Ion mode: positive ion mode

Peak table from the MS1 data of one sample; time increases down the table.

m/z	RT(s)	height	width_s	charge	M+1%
167.011	16	4.6e3	3	-	-
259.143	16	4.3e3	3	-	-
216.086	16	2.9e3	3	-	-
322.140	16	2.4e3	2	-	-
308.957	16	2.4e3	7	-	-
202.012	17	2.9e3	3	-	-
307.146	17	2.8e3	1	-	-
267.146	17	2.3e3	2	-	-
173.001	17	2.3e3	4	-	-
112.111	17	1.1e4	3	1	8
146.166	17	9.9e3	3	-	-
215.224	18	1.1e4	2	-	-
230.889	18	3.7e3	10	-	-
309.941	18	2.2e3	2	-	-
126.998	18	6.7e3	2	-	-
145.007	18	6.3e3	3	-	-
341.104	18	5.6e3	2	-	-
168.025	18	5.4e3	2	-	-
159.560	18	4.3e3	2	-	-
186.036	18	4.1e3	2	-	-
275.987	18	4.1e3	2	-	-
239.032	18	3.1e3	2	-	-
189.055	18	3.1e3	2	-	-
177.572	18	2.9e3	3	-	-
100.548	18	2.4e3	2	-	-
292.980	18	2.3e3	2	-	-
313.117	18	2.2e3	1	-	-
169.045	18	1.2e4	1	-	-
146.029	18	1.2e4	2	-	-
149.951	18	1.0e4	2	-	-
262.010	18	8.5e3	1	-	-
216.953	18	6.9e3	2	-	-
274.968	18	6.6e3	3	-	-
300.078	18	6.6e3	2	-	-
168.566	18	6.5e3	2	-	-
323.094	18	6.1e3	2	1	33
124.041	18	6.0e3	2	-	-
151.950	18	5.7e3	2	-	-
263.935	18	5.6e3	2	-	-
178.122	18	5.3e3	1	2	22
125.037	18	5.1e3	2	-	-
302.039	18	4.6e3	1	-	-
256.954	18	4.1e3	2	-	-
244.168	18	4.0e3	2	-	-
153.949	18	3.9e3	2	-	-
73.531	18	3.3e3	2	-	-
186.636	18	2.9e3	2	-	-
153.032	18	2.6e3	1	-	-
171.101	18	2.2e3	1	-	-
221.023	18	2.1e3	2	-	-
372.261	18	2.1e3	2	-	-
342.105	19	2.2e3	2	-	-
237.074	19	1.0e4	2	-	-
84.080	19	7.8e3	1	-	-
131.089	19	4.3e3	1	-	-
402.908	19	4.1e3	1	-	-
350.895	19	3.3e3	1	-	-
238.071	19	2.6e3	3	-	-
389.024	19	1.4e4	1	-	-
408.923	19	9.9e3	1	-	-
356.909	19	8.7e3	2	-	-
404.999	19	8.1e3	1	-	-
169.095	19	7.5e3	1	-	-
476.914	19	4.2e3	1	-	-
544.900	19	4.1e3	1	-	-
612.894	19	4.1e3	1	-	-
90.977	20	1.3e4	2	-	-
223.026	20	1.3e4	1	-	-
359.003	20	1.1e4	2	-	-
492.890	20	1.1e4	1	-	-
644.840	20	1.0e4	1	-	-
508.862	20	1.0e4	2	-	-
628.863	20	1.0e4	1	-	-
562.965	20	9.6e3	2	-	-
479.004	20	9.1e3	1	-	-
712.824	20	8.8e3	2	-	-
576.851	20	8.7e3	1	-	-
780.816	20	6.6e3	1	-	-
614.980	20	6.6e3	1	-	-
848.805	20	5.4e3	1	-	-
372.886	20	5.3e3	1	-	-
660.812	20	5.0e3	2	-	-
524.836	20	4.9e3	2	-	-
494.978	20	4.7e3	1	-	-
592.825	20	4.4e3	1	-	-
188.176	20	4.4e3	2	-	-
916.790	20	3.8e3	1	-	-
864.772	20	3.5e3	1	-	-
900.819	20	3.3e3	2	-	-
328.057	20	3.2e3	1	-	-
345.030	20	2.7e3	1	-	-
539.983	20	2.6e3	2	-	-
640.827	20	2.1e3	2	-	-
244.926	20	1.3e4	1	-	-
206.886	20	1.1e4	2	-	-
396.877	20	9.9e3	1	-	-
480.840	20	9.0e3	1	-	-
124.922	20	8.4e3	1	-	-
532.853	20	7.9e3	2	-	-
834.752	20	7.8e3	1	-	-
902.745	20	7.7e3	1	-	-
342.864	20	7.1e3	1	-	-
906.834	20	7.0e3	1	-	-
380.903	20	6.9e3	1	-	-
668.831	20	6.8e3	1	-	-
294.940	20	6.3e3	1	-	-
584.871	20	5.2e3	1	-	-
752.796	20	5.2e3	1	-	-
548.828	20	5.1e3	1	-	-
820.785	20	4.8e3	1	-	-
844.791	20	4.6e3	1	-	-
351.993	20	4.3e3	1	-	-
776.807	20	4.1e3	1	-	-
336.845	20	3.9e3	1	-	-
872.799	20	3.8e3	1	-	-
575.001	20	3.8e3	1	-	-
412.850	20	3.8e3	1	-	-
555.957	20	3.3e3	1	-	-
860.767	20	3.3e3	1	-	-
251.032	20	7.2e3	2	-	-
491.891	20	6.6e3	1	-	-
239.921	21	1.2e4	1	-	-
165.987	21	8.6e3	1	-	-
150.013	21	7.1e3	2	-	-
120.002	21	6.0e3	1	-	-
291.936	21	5.0e3	1	-	-
179.092	21	3.0e3	2	-	-
213.076	21	2.7e3	2	-	-
228.038	21	8.8e3	2	-	-
196.878	21	4.4e3	2	-	-
178.059	21	3.8e3	2	-	-
167.981	21	2.2e3	1	-	-
156.076	21	1.3e4	2	-	-
169.059	21	1.1e4	1	-	-
180.904	21	1.1e4	2	-	-
185.992	21	9.4e3	2	-	-
110.071	21	8.9e3	1	-	-
263.015	21	8.3e3	2	-	-
332.988	21	8.3e3	2	-	-
152.032	21	7.5e3	2	-	-
151.048	21	7.4e3	1	-	-
201.965	21	5.3e3	2	-	-
360.038	21	4.1e3	2	-	-
321.927	21	3.7e3	2	-	-
229.982	21	3.3e3	1	-	-
137.071	21	2.0e3	2	-	-
192.026	22	1.1e4	2	-	-
305.002	22	6.3e3	2	-	-
159.077	22	6.1e3	2	-	-
147.077	22	5.6e3	1	-	-
164.009	22	4.5e3	2	-	-
311.984	22	3.2e3	2	-	-
458.017	22	3.0e3	2	-	-
320.977	22	2.7e3	2	-	-
291.128	22	2.4e3	2	-	-
283.020	22	1.3e4	2	-	-
84.044	22	6.9e3	2	-	-
435.063	22	5.1e3	3	1	27
142.949	22	3.9e3	3	-	-
485.065	22	3.5e3	2	-	-
323.013	22	3.2e3	2	-	-
290.966	22	2.1e3	2	-	-
97.028	22	1.2e4	2	-	-
284.081	22	5.2e3	2	-	-
253.011	22	5.1e3	3	-	-
497.062	22	4.9e3	2	1	13
312.955	22	3.7e3	5	-	-
261.038	22	3.2e3	2	-	-
324.048	22	2.7e3	2	-	-
127.038	22	2.1e3	1	-	-
114.066	22	1.0e4	2	-	-
647.126	22	5.3e3	2	-	-
585.123	22	3.3e3	2	-	-
527.399	22	3.2e3	1	-	-
314.954	22	2.7e3	3	-	-
186.075	22	2.1e3	1	-	-
80.974	22	2.0e3	3	-	-
136.047	23	8.2e3	3	-	-
427.096	23	6.7e3	2	-	-
354.080	23	5.0e3	2	-	-
171.148	23	4.3e3	2	-	-
310.117	23	4.0e3	2	-	-
641.105	23	3.9e3	2	-	-
154.059	23	3.8e3	2	-	-
436.955	23	3.0e3	4	-	-
579.106	23	2.5e3	2	-	-
663.095	23	2.2e3	2	-	-
705.192	23	1.2e4	2	1	24
102.091	23	1.1e4	2	-	-
292.104	23	7.3e3	3	-	-
369.253	23	3.7e3	2	-	-
809.175	23	2.6e3	2	-	-
306.057	23	2.6e3	2	-	-
177.007	23	2.4e3	3	-	-
803.158	23	2.3e3	2	-	-
517.266	23	6.1e3	1	1	23
144.102	23	5.5e3	2	-	-
851.272	23	4.0e3	1	-	-
244.082	23	3.5e3	3	-	-
345.216	23	2.9e3	2	-	-
